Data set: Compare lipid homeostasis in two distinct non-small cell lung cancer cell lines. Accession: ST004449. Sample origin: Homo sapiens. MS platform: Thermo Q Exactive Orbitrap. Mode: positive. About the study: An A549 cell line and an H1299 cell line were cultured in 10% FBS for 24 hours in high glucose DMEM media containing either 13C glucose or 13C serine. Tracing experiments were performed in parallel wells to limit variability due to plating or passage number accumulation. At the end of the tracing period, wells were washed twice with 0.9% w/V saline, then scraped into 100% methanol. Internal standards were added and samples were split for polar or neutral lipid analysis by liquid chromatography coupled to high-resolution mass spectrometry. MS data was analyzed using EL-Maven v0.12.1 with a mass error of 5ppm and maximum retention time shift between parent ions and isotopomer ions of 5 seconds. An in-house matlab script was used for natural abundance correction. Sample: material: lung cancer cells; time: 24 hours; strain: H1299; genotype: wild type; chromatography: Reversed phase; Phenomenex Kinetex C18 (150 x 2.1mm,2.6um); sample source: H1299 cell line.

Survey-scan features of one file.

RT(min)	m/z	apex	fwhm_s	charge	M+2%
1.78	666.8360	9.3e5	20	-	-
1.78	624.8514	6.6e5	18	-	-
1.78	622.8544	6.3e5	18	-	-
1.78	552.9668	6.0e5	22	-	-
1.78	740.7687	4.7e5	17	-	-
1.78	462.8423	4.1e5	20	-	-
1.78	438.7978	3.7e5	24	-	-
1.78	252.8574	3.5e5	20	-	-
1.78	390.9573	3.1e5	20	-	-
1.78	460.0153	2.5e5	24	-	-
1.78	552.9155	2.5e5	24	-	-
1.79	564.8958	9.5e5	20	-	-
1.79	600.8069	5.9e5	18	-	-
1.79	378.8420	4.8e5	18	-	-
1.79	494.7594	4.1e5	20	-	-
1.79	287.9386	4.1e5	27	-	-
1.79	294.8421	3.7e5	17	-	-
1.79	466.0178	2.9e5	20	-	-
1.79	474.8221	2.5e5	21	-	-
1.79	452.7747	2.5e5	13	-	-
1.80	326.9569	1.5e6	28	-	-
1.80	484.8897	1.1e6	21	-	-
1.80	278.8993	7.2e5	19	-	-
1.80	540.8513	6.1e5	23	-	-
1.80	296.0095	5.3e5	28	-	-
1.80	573.9697	5.1e5	27	-	-
1.80	598.8099	4.6e5	19	-	-
1.80	578.7595	3.1e5	21	-	-
1.80	626.8483	2.5e5	18	-	-
1.80	435.9709	2.5e5	27	-	-
1.81	424.9339	2.4e6	24	-	-
1.81	518.8038	5.6e5	23	-	-
1.81	704.8574	5.4e5	17	-	-
1.81	706.8546	5.0e5	17	-	-
1.81	728.9020	4.9e5	18	-	-
1.81	682.8100	4.6e5	18	-	-
1.81	332.9988	4.6e5	25	-	-
1.81	333.9918	4.0e5	25	-	-
1.81	680.8131	3.8e5	18	-	-
1.81	655.9730	3.5e5	23	-	-
1.81	467.9220	3.4e5	25	-	-
1.81	344.9280	2.8e5	25	-	-
1.81	497.0049	2.7e5	26	-	-
1.82	402.8866	8.7e5	20	-	-
1.82	316.0273	6.4e5	25	-	-
1.82	390.0106	5.8e5	30	-	-
1.82	346.9756	5.7e5	20	-	-
1.82	520.8009	3.3e5	20	-	-
1.82	500.8637	3.1e5	21	-	-
1.82	388.9096	2.7e5	24	-	-
1.82	548.0200	2.7e5	21	-	-
1.82	416.8634	2.7e5	21	-	-
1.83	712.9280	1.2e6	23	-	-
1.83	574.9630	1.2e6	27	-	-
1.83	542.8483	7.1e5	19	-	-
1.83	273.0432	5.4e5	28	-	-
1.83	668.8329	4.7e5	19	-	-
1.83	456.0397	3.7e5	25	-	-
1.83	457.2710	3.5e5	27	-	-
1.83	634.9697	3.5e5	20	-	-
1.83	447.9693	2.9e5	24	-	-
1.83	354.0243	2.8e5	22	-	-
1.83	322.9313	2.7e5	25	-	-
1.83	486.8869	2.6e5	18	-	-
1.84	492.9601	2.2e6	26	-	-
1.84	654.9694	2.1e6	27	-	-
1.84	421.1321	3.9e5	16	-	-
1.84	730.8991	3.7e5	18	-	-
1.84	317.9857	3.5e5	23	-	-
1.84	292.8758	2.8e5	14	-	-
1.84	301.0348	2.7e5	26	-	-
1.84	588.9402	1.3e6	23	1	-
1.84	688.8834	9.8e5	20	-	-
1.84	522.9112	4.9e5	18	-	-
1.84	498.8665	3.7e5	21	-	-
1.84	450.0017	3.6e5	26	-	-
1.84	737.9760	3.1e5	23	-	-
1.84	580.8699	2.7e5	17	-	-
1.84	659.0142	2.7e5	21	-	-
1.84	524.9082	2.5e5	16	-	-
1.85	284.0091	9.2e5	22	-	-
1.85	342.9308	7.2e5	24	-	-
1.85	648.8958	5.1e5	18	-	-
1.85	264.0139	3.6e5	42	-	-
1.85	544.8455	2.5e5	21	-	-
1.86	482.8927	1.6e6	21	-	-
1.86	656.9659	7.4e5	25	-	-
1.86	495.0080	6.8e5	22	-	-
1.86	356.0451	4.4e5	21	-	-
1.86	554.9636	4.1e5	20	-	-
1.86	540.2048	4.0e5	16	-	-
1.86	449.1468	3.2e5	13	-	-
1.86	344.0093	2.9e5	17	-	-
1.86	314.0197	2.8e5	24	-	-
1.86	579.0076	2.4e5	18	-	-
1.87	506.9372	2.1e6	24	1	41
1.87	276.9019	1.8e6	19	-	-
1.87	426.9312	9.3e5	20	-	-
1.87	284.1052	8.0e5	18	-	-
1.87	371.0202	7.6e5	18	-	-
